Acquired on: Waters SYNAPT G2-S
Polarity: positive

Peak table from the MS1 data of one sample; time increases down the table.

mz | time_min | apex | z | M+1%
763.165 | 10.87 | 4.1e2 | - | -
111.093 | 10.87 | 3.8e2 | - | -
286.141 | 10.87 | 3.6e2 | - | -
652.372 | 10.87 | 3.6e2 | - | -
402.391 | 10.87 | 2.9e2 | - | -
388.234 | 10.90 | 4.4e2 | - | -
210.181 | 10.90 | 3.1e2 | - | -
59.064 | 10.93 | 4.2e2 | - | -
351.041 | 10.93 | 3.6e2 | - | -
560.297 | 10.93 | 3.0e2 | - | -
319.121 | 10.93 | 2.1e2 | - | -
753.188 | 10.97 | 3.8e2 | - | -
540.298 | 10.97 | 3.7e2 | - | -
158.164 | 10.97 | 3.2e2 | - | -
819.311 | 11.02 | 4.2e2 | - | -
70.068 | 11.02 | 4.1e2 | - | -
688.154 | 11.02 | 3.3e2 | - | -
213.201 | 11.05 | 2.8e2 | - | -
89.063 | 11.09 | 3.5e2 | - | -
332.291 | 11.09 | 3.2e2 | - | -
217.100 | 11.12 | 4.2e2 | - | -
518.289 | 11.12 | 2.2e2 | - | -
149.024 | 11.15 | 3.9e2 | - | -
836.182 | 11.18 | 4.8e2 | - | -
652.367 | 11.18 | 3.6e2 | - | -
229.151 | 11.18 | 3.4e2 | - | -
562.312 | 11.24 | 3.2e2 | - | -
259.274 | 11.27 | 3.3e2 | - | -
308.997 | 11.27 | 3.1e2 | - | -
127.074 | 11.27 | 3.0e2 | - | -
230.180 | 11.30 | 3.0e2 | - | -
187.188 | 11.30 | 2.2e2 | - | -
415.233 | 11.34 | 4.0e2 | - | -
89.110 | 11.34 | 3.9e2 | - | -
393.191 | 11.34 | 3.2e2 | - | -
608.350 | 11.37 | 4.7e2 | - | -
219.183 | 11.37 | 4.1e2 | - | -
197.124 | 11.37 | 3.9e2 | - | -
363.295 | 11.37 | 2.8e2 | - | -
100.114 | 11.37 | 2.1e2 | - | -
162.111 | 11.40 | 4.3e2 | - | -
604.315 | 11.49 | 3.0e2 | - | -
252.156 | 11.52 | 3.3e2 | - | -
289.931 | 11.52 | 3.1e2 | - | -
335.327 | 11.52 | 2.9e2 | - | -
516.513 | 11.56 | 3.5e2 | - | -
104.109 | 11.59 | 4.3e2 | - | -
596.162 | 11.59 | 2.3e2 | - | -
215.252 | 11.59 | 2.2e2 | - | -
388.235 | 11.68 | 4.2e2 | - | -
141.138 | 11.71 | 4.7e2 | - | -
536.137 | 11.71 | 4.6e2 | - | -
285.325 | 11.71 | 4.0e2 | - | -
818.301 | 11.71 | 3.2e2 | - | -
857.506 | 11.74 | 4.8e2 | - | -
402.387 | 11.74 | 2.8e2 | - | -
158.164 | 11.78 | 4.6e2 | - | -
857.307 | 11.78 | 4.3e2 | - | -
516.211 | 11.86 | 3.8e2 | - | -
399.231 | 11.86 | 2.8e2 | - | -
111.093 | 11.93 | 4.0e2 | - | -
515.206 | 11.93 | 3.8e2 | - | -
256.920 | 12.00 | 4.3e2 | - | -
198.940 | 12.03 | 4.3e2 | - | -
711.166 | 12.03 | 3.5e2 | - | -
326.218 | 12.08 | 3.8e2 | - | -
523.273 | 12.08 | 3.1e2 | - | -
210.118 | 12.15 | 3.6e2 | - | -
388.375 | 12.15 | 3.3e2 | - | -
132.102 | 12.18 | 4.6e2 | - | -
224.122 | 12.18 | 4.3e2 | - | -
612.146 | 12.25 | 4.8e2 | - | -
364.305 | 12.25 | 4.3e2 | - | -
112.114 | 12.37 | 4.4e2 | - | -
365.088 | 12.61 | 4.5e2 | - | -
241.228 | 12.61 | 4.4e2 | - | -
520.300 | 12.83 | 3.9e2 | - | -
381.061 | 12.94 | 4.7e2 | - | -
138.055 | 12.94 | 4.6e2 | - | -
300.278 | 12.94 | 4.5e2 | - | -
269.091 | 13.04 | 4.0e2 | - | -
